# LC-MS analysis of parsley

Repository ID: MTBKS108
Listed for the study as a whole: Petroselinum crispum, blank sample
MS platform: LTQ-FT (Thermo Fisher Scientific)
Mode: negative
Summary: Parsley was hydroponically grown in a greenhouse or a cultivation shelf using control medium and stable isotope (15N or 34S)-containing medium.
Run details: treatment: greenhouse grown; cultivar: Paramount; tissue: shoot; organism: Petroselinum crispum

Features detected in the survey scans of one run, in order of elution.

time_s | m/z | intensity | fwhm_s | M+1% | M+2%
6086 | 467.232 | 1.1e4 | 221 | 36 | -
6089 | 686.485 | 2.1e4 | 157 | - | -
6092 | 821.469 | 4.1e4 | 12 | 55 | -
6092 | 397.333 | 1.5e4 | 77 | - | -
6095 | 411.349 | 1.2e4 | 41 | 30 | -
6097 | 761.485 | 4.4e4 | 12 | 42 | -
6097 | 797.461 | 3.5e4 | 12 | - | -
6097 | 805.509 | 1.3e4 | 98 | - | -
6100 | 1088.795 | 1.8e4 | 46 | 80 | 54
6104 | 409.332 | 3.2e4 | 20 | - | -
6104 | 804.504 | 2.3e4 | 108 | 62 | -
6104 | 463.274 | 1.7e4 | 214 | - | -
6104 | 339.200 | 1.4e4 | 149 | - | -
6104 | 297.244 | 1.0e4 | 29 | - | -
6110 | 407.266 | 6.3e4 | 251 | 28 | -
6110 | 453.271 | 4.2e4 | 248 | - | -
6110 | 519.337 | 3.1e4 | 247 | 36 | -
6110 | 477.328 | 1.9e4 | 41 | 45 | -
6110 | 299.259 | 1.4e4 | 47 | - | -
6110 | 191.056 | 1.2e4 | 169 | - | -
6110 | 511.400 | 1.1e4 | 166 | - | -
6114 | 851.508 | 1.6e4 | 32 | - | -
6114 | 445.239 | 9.8e3 | 121 | - | -
6118 | 851.517 | 2.0e4 | 25 | 38 | -
6124 | 871.521 | 3.8e4 | 15 | 61 | -
6124 | 823.476 | 1.4e4 | 43 | - | -
6124 | 827.531 | 1.2e4 | 19 | - | -
6126 | 947.550 | 1.1e4 | 32 | - | -
6126 | 830.955 | 9.4e3 | 63 | - | -
6129 | 725.463 | 8.7e4 | 28 | 43 | 14
6129 | 443.243 | 1.6e4 | 220 | - | -
6136 | 807.488 | 5.1e4 | 20 | 48 | -
6136 | 994.938 | 2.0e4 | 260 | - | -
6136 | 801.514 | 1.4e4 | 27 | 41 | -
6139 | 805.473 | 1.1e5 | 14 | 48 | -
6139 | 795.444 | 1.7e4 | 14 | - | -
6146 | 467.373 | 2.2e4 | 66 | 35 | -
6152 | 847.500 | 9.5e4 | 32 | 53 | 55
6161 | 605.240 | 3.8e4 | 18 | - | -
6161 | 709.452 | 2.8e4 | 25 | 44 | -
6167 | 755.459 | 4.2e4 | 24 | 42 | -
6180 | 767.460 | 1.8e4 | 15 | - | -
6184 | 687.578 | 1.2e5 | 240 | 56 | 23
6184 | 411.349 | 4.4e4 | 21 | 26 | -
6184 | 537.487 | 1.4e4 | 56 | - | -
6184 | 573.325 | 1.3e4 | 228 | - | -
6184 | 762.598 | 1.2e4 | 234 | 40 | -
6198 | 535.364 | 1.7e4 | 18 | - | -
6198 | 901.512 | 1.4e4 | 27 | - | -
6198 | 992.835 | 1.3e4 | 182 | - | -
6205 | 1044.933 | 1.3e4 | 289 | - | -
6205 | 753.567 | 9.8e3 | 128 | 39 | -
6208 | 999.862 | 1.2e5 | 205 | 79 | 40
6208 | 761.596 | 2.0e4 | 199 | - | -
6208 | 716.594 | 1.7e4 | 224 | - | -
6208 | 469.388 | 1.2e4 | 37 | - | -
6215 | 809.506 | 2.0e4 | 15 | - | -
6217 | 727.477 | 4.7e4 | 27 | 50 | 19
6217 | 680.957 | 2.4e4 | 144 | - | -
6217 | 1002.865 | 2.0e4 | 184 | - | -
6217 | 955.860 | 1.7e4 | 207 | - | -
6217 | 455.374 | 1.6e4 | 37 | - | -
6217 | 679.423 | 1.4e4 | 38 | - | -
6217 | 454.273 | 1.3e4 | 90 | - | -
6217 | 695.417 | 1.2e4 | 45 | - | -
6221 | 744.953 | 1.9e4 | 129 | - | -
6231 | 649.141 | 4.3e4 | 17 | - | -
6231 | 807.491 | 1.6e4 | 40 | - | -
6237 | 661.411 | 5.2e4 | 44 | 50 | 14
6237 | 953.858 | 4.1e4 | 207 | - | -
6237 | 707.416 | 3.9e4 | 40 | 50 | -
6237 | 645.416 | 3.0e4 | 15 | 42 | -
6237 | 946.127 | 2.1e4 | 25 | - | -
6237 | 615.406 | 1.7e4 | 40 | 40 | -
6237 | 689.405 | 1.4e4 | 25 | 43 | -
6237 | 1245.831 | 1.2e4 | 24 | - | -
6241 | 430.974 | 3.6e4 | 88 | - | -
6241 | 439.380 | 1.5e4 | 40 | 33 | -
6241 | 651.381 | 1.1e4 | 40 | - | -
6246 | 758.500 | 4.9e4 | 54 | 63 | -
6252 | 805.508 | 1.4e5 | 15 | 47 | -
6252 | 605.151 | 8.0e4 | 15 | 33 | -
6252 | 649.141 | 6.2e4 | 15 | 29 | -
6252 | 832.522 | 5.0e4 | 58 | - | -
6252 | 795.478 | 4.3e4 | 58 | - | -
6252 | 836.472 | 1.7e4 | 48 | - | -
6252 | 803.514 | 1.2e4 | 45 | - | -
6252 | 808.499 | 1.1e4 | 53 | - | -
6256 | 835.520 | 4.1e4 | 21 | - | -
6261 | 1021.536 | 3.3e4 | 28 | 51 | -
6261 | 381.338 | 2.2e4 | 30 | - | -
6261 | 425.364 | 2.0e4 | 24 | - | -
6266 | 907.542 | 6.6e4 | 24 | 57 | -
6266 | 1078.764 | 6.0e4 | 58 | 70 | 69
6266 | 743.507 | 5.4e4 | 55 | - | -
6266 | 943.519 | 4.8e4 | 23 | 47 | 41
6266 | 796.476 | 4.2e4 | 58 | 48 | -
6266 | 833.523 | 3.8e4 | 45 | - | -
6266 | 1037.506 | 2.9e4 | 23 | 57 | -
6266 | 1070.780 | 2.6e4 | 39 | - | -
